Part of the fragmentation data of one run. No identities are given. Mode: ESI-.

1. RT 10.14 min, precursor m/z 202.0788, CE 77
137.9408 <922>
126.8290 <281>
89.1149 <281>
59.0139 <999>

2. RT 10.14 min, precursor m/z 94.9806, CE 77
94.9806 <760>
76.9701 <999>
75.9622 <24>

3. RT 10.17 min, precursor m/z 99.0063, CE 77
88.0913 <33>
81.8965 <30>
59.0139 <999>

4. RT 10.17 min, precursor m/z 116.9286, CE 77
116.9286 <999>
99.9258 <308>
69.9919 <15>
62.9631 <15>
59.0139 <33>
57.9359 <13>

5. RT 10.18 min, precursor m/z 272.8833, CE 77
272.8832 <154>
254.8710 <34>
236.8613 <22>
177.9029 <27>
154.9475 <38>
116.9286 <999>
99.9258 <365>

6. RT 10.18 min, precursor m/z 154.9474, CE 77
154.9475 <969>
96.9696 <34>
78.9591 <190>
76.9700 <207>
59.0139 <999>

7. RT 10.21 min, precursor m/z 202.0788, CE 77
198.8067 <366>
184.9445 <385>
141.0259 <344>
137.9409 <999>
86.8703 <354>
62.0431 <321>
59.0140 <393>

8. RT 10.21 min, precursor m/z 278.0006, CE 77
259.9214 <188>
257.9048 <54>
243.2844 <44>
215.9136 <80>
214.8958 <44>
181.0443 <53>
117.1264 <52>
101.8832 <49>
78.9592 <84>
61.9884 <999>

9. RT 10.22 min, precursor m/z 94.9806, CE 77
94.9806 <747>
76.9700 <999>
75.9622 <25>
59.9673 <25>

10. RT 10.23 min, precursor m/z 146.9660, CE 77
61.9883 <999>
45.9935 <24>

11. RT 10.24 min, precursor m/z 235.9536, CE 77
121.0409 <23>
61.9883 <999>

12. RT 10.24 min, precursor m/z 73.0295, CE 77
73.0295 <999>
44.9982 <15>

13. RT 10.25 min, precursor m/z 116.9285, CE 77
116.9286 <999>
99.9257 <325>
59.0138 <29>
57.0446 <14>

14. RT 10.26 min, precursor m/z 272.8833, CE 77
272.8833 <151>
254.8724 <40>
177.9031 <25>
154.9475 <24>
116.9286 <999>
99.9258 <373>
76.9700 <21>

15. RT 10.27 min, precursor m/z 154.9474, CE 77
154.9475 <717>
96.9699 <21>
78.9591 <115>
76.9701 <200>
59.0139 <999>

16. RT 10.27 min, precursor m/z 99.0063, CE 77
59.0139 <999>
46.0904 <44>
44.3501 <47>
44.2539 <51>
42.7804 <48>

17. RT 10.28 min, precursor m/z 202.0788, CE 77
191.8056 <357>
159.0648 <381>
137.9405 <999>
103.0419 <370>
94.9586 <399>
90.8785 <357>

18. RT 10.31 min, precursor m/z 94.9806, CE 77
94.9806 <675>
76.9701 <999>
75.9622 <26>
59.9673 <20>

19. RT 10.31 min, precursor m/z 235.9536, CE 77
121.0408 <36>
61.9884 <999>

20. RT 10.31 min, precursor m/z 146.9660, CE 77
61.9884 <999>
45.9935 <27>

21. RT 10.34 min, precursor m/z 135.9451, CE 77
135.9452 <793>
109.9421 <999>
108.0456 <98>

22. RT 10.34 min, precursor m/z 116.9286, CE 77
116.9286 <999>
99.9258 <336>
59.0138 <19>

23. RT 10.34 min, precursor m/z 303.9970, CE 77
286.9175 <54>
250.2802 <47>
240.0049 <82>
228.0389 <46>
209.8453 <46>
172.9590 <45>
110.1409 <45>
98.0679 <43>
78.9593 <62>
68.9616 <45>
64.0883 <45>
61.9883 <999>

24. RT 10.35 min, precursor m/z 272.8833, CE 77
272.8834 <192>
254.8725 <37>
177.9032 <37>
154.9472 <24>
116.9286 <999>
99.9258 <379>
76.9701 <28>

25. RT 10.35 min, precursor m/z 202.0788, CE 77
192.0001 <428>
162.1609 <539>
137.9408 <999>
90.1255 <436>
89.9943 <406>
61.9884 <590>
55.0654 <392>

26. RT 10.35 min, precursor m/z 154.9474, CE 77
154.9475 <593>
94.9808 <20>
78.9591 <49>
76.9700 <187>
59.0139 <999>

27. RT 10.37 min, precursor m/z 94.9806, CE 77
94.9806 <913>
76.9700 <999>
75.9622 <38>

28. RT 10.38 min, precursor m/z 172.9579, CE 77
172.9578 <103>
154.9474 <999>
94.9806 <21>
76.9700 <277>

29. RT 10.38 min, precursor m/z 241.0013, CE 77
241.0013 <999>
209.7742 <503>
138.8463 <535>

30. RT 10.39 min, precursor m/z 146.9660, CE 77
61.9884 <999>
45.9934 <33>

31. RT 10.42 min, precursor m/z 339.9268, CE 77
61.9883 <999>

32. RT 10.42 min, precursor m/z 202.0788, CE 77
193.2183 <680>
142.8215 <732>
137.9410 <999>
136.0219 <748>
88.8826 <639>
74.0596 <671>
71.0222 <856>
61.9886 <873>
51.0677 <646>

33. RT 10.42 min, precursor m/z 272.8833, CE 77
272.8832 <139>
254.8721 <43>
177.9032 <22>
154.9473 <41>
116.9286 <999>
99.9258 <361>
76.9700 <32>

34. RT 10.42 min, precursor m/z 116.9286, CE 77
116.9286 <999>
99.9258 <315>
58.9382 <9>
56.0242 <10>
47.0266 <8>

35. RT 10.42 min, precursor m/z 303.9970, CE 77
219.8935 <25>
129.9858 <25>
116.9274 <24>
61.9883 <999>

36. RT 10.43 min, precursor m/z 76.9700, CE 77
76.9700 <999>
72.4914 <19>
71.3172 <18>
70.4874 <16>
70.0125 <18>
64.0360 <16>
59.9674 <71>
59.2039 <19>
54.2276 <16>
50.4661 <17>
40.1663 <17>

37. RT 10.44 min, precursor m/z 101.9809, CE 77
94.6095 <43>
90.5225 <45>
87.8292 <44>
68.9025 <42>
61.9884 <999>
58.8719 <42>
57.4584 <43>
55.6760 <38>
54.7120 <42>
53.7090 <44>
50.7420 <36>
50.3308 <39>
50.3274 <35>
46.4850 <46>
45.3856 <40>

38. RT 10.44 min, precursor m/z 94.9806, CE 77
94.9806 <875>
76.9701 <999>
75.9623 <36>

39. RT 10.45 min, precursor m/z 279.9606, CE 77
194.9066 <45>
96.9600 <38>
89.9010 <34>
61.9884 <999>
51.0184 <33>

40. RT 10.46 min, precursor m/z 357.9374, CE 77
276.9317 <72>
258.9211 <40>
61.9883 <999>

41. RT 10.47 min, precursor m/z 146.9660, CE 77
61.9884 <999>
45.9935 <28>

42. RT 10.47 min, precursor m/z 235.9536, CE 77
141.9240 <21>
123.0332 <32>
122.0577 <22>
121.0412 <59>
116.9286 <41>
104.0293 <23>
77.0358 <23>
61.9884 <999>
54.9242 <23>

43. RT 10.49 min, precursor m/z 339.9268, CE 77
61.9883 <999>

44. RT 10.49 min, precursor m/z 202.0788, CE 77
191.1740 <412>
137.9408 <999>
135.9449 <451>
61.9883 <513>

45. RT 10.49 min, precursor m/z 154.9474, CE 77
154.9474 <999>
94.9808 <30>
76.9701 <288>
59.0138 <960>

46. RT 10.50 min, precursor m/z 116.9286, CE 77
116.9286 <999>
99.9258 <315>
42.9996 <9>

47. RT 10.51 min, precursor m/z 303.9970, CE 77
240.0054 <28>
104.9081 <22>
61.9884 <999>

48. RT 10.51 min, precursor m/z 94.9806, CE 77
94.9806 <660>
76.9701 <999>
75.9622 <24>

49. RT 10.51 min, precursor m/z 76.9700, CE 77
76.9701 <999>
59.9673 <79>

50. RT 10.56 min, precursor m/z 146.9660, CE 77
61.9884 <999>
45.9935 <24>

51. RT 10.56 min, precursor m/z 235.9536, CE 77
192.1156 <130>
179.1196 <127>
177.0916 <175>
123.0328 <201>
121.0410 <557>
105.9496 <69>
94.0299 <108>
61.9884 <999>

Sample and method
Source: Mus musculus
Instrument: Thermo orbitrap exploris 240
Study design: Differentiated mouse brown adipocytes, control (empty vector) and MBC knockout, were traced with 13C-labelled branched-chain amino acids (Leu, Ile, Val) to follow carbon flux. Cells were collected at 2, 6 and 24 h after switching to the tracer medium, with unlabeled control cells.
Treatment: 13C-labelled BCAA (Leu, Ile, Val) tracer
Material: differentiated brown adipocytes
Time: 6 h
Genotype: control (empty vector)
Sample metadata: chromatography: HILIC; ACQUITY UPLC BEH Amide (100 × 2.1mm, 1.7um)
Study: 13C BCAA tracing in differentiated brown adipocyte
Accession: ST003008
